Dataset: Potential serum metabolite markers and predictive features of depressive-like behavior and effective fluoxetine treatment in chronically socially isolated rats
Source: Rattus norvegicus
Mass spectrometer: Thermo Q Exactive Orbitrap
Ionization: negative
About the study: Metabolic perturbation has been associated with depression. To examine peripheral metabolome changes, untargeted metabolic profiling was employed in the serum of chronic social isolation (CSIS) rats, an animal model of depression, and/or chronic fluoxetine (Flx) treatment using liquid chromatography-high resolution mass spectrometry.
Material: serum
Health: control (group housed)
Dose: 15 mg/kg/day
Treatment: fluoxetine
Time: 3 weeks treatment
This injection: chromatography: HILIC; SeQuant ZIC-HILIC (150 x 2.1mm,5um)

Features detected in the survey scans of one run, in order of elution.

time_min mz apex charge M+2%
8.74 156.0678 1.3e4 - -
8.74 135.0214 1.1e4 - -
8.79 75.0089 4.0e5 1 -
8.79 131.0725 1.3e5 - -
8.79 293.1757 1.3e5 - -
8.79 113.0006 3.5e4 - -
8.79 274.0222 2.9e4 - -
8.79 191.0567 2.6e4 - -
8.79 114.0210 2.4e4 - -
8.79 89.0382 1.8e4 - -
8.79 127.0413 1.8e4 - -
8.85 829.6444 2.0e5 - -
8.85 361.1067 1.5e5 - -
8.85 137.1056 1.5e5 - -
8.85 831.6587 1.1e5 - -
8.85 266.0881 9.2e4 - -
8.85 175.0367 6.8e4 - -
8.85 845.6753 5.5e4 - -
8.85 132.0314 5.4e4 - -
8.85 140.9873 5.0e4 - -
8.85 182.9976 4.9e4 - -
8.85 85.0299 4.6e4 - -
8.85 186.0231 3.1e4 - -
8.85 131.0474 2.4e4 - -
8.90 775.5969 2.4e5 - -
8.90 761.5814 9.5e4 - -
8.90 125.0256 3.0e4 - -
8.90 126.0321 1.8e4 - -
8.96 124.0164 3.5e5 - -
8.96 300.0393 3.5e5 1 -
8.96 687.5382 2.3e5 - -
8.96 182.0138 1.7e5 - -
8.96 381.1877 1.0e5 - -
8.96 89.0030 8.5e4 - -
8.96 121.0308 6.6e4 - -
8.96 221.1549 1.4e4 - -
9.01 71.0139 3.5e5 - -
9.01 172.9933 1.0e5 - -
9.01 143.0713 5.2e4 - -
9.01 89.0314 3.9e4 - -
9.01 146.0469 3.2e4 - -
9.07 596.3939 3.1e5 - -
9.07 650.4407 2.2e5 - -
9.07 748.4252 1.5e5 - -
9.07 180.0344 1.2e5 - -
9.12 612.3883 3.6e5 - -
9.12 529.3129 3.2e5 - -
9.12 266.0879 2.3e5 - -
9.12 63.1521 6.7e4 - -
9.12 279.2327 6.5e4 - -
9.12 155.8752 6.3e4 - -
9.12 178.0518 6.0e4 - -
9.18 608.3574 3.1e5 - -
9.18 62.8169 3.0e5 - -
9.18 562.3161 1.9e5 - -
9.18 552.3305 1.7e5 - -
9.18 494.3257 1.0e5 - -
9.18 152.9873 8.6e4 - -
9.18 256.0594 7.6e4 - -
9.18 161.0229 3.4e4 - -
9.18 187.0984 2.7e4 - -
9.18 233.1549 2.7e4 - -
9.18 142.0520 2.3e4 - -
9.23 135.0859 2.1e5 - -
9.23 720.3930 1.8e5 - -
9.23 328.1071 1.7e5 - -
9.23 60.2615 6.8e4 - -
9.23 198.0236 6.5e4 - -
9.23 61.8132 3.1e4 - -
9.29 544.3175 2.7e5 - -
9.29 255.2328 2.2e5 - -
9.29 478.2936 1.5e5 - -
9.29 546.3140 9.3e4 - -
9.29 158.0832 7.6e4 - -
9.29 168.9821 5.0e4 - -
9.29 92.9755 3.3e4 - -
9.34 518.2819 4.7e5 - -
9.34 734.3653 1.3e5 - -
9.34 89.0303 7.0e4 - -
9.34 191.0204 5.4e4 - -
9.34 89.0364 2.9e4 - -
9.40 219.0458 4.0e5 - -
9.40 378.2413 2.9e5 - -
9.40 594.2968 2.7e5 - -
9.40 313.0565 2.4e5 - -
9.40 127.8715 2.3e5 - -
9.40 213.8898 1.0e5 - -
9.45 570.2968 3.1e5 - -
9.45 285.0613 2.7e5 - -
9.45 380.2575 1.0e5 - -
9.45 89.0472 9.5e4 - -
9.45 482.0457 9.3e4 - -
9.51 215.1188 4.5e5 - -
9.51 217.0161 3.8e5 - -
9.51 323.0365 3.8e5 - -
9.51 321.0387 3.6e5 - -
9.51 246.9915 3.5e5 - -
9.51 215.0567 3.1e5 - -
9.51 376.0394 2.6e5 - -
9.51 374.0422 2.5e5 - -
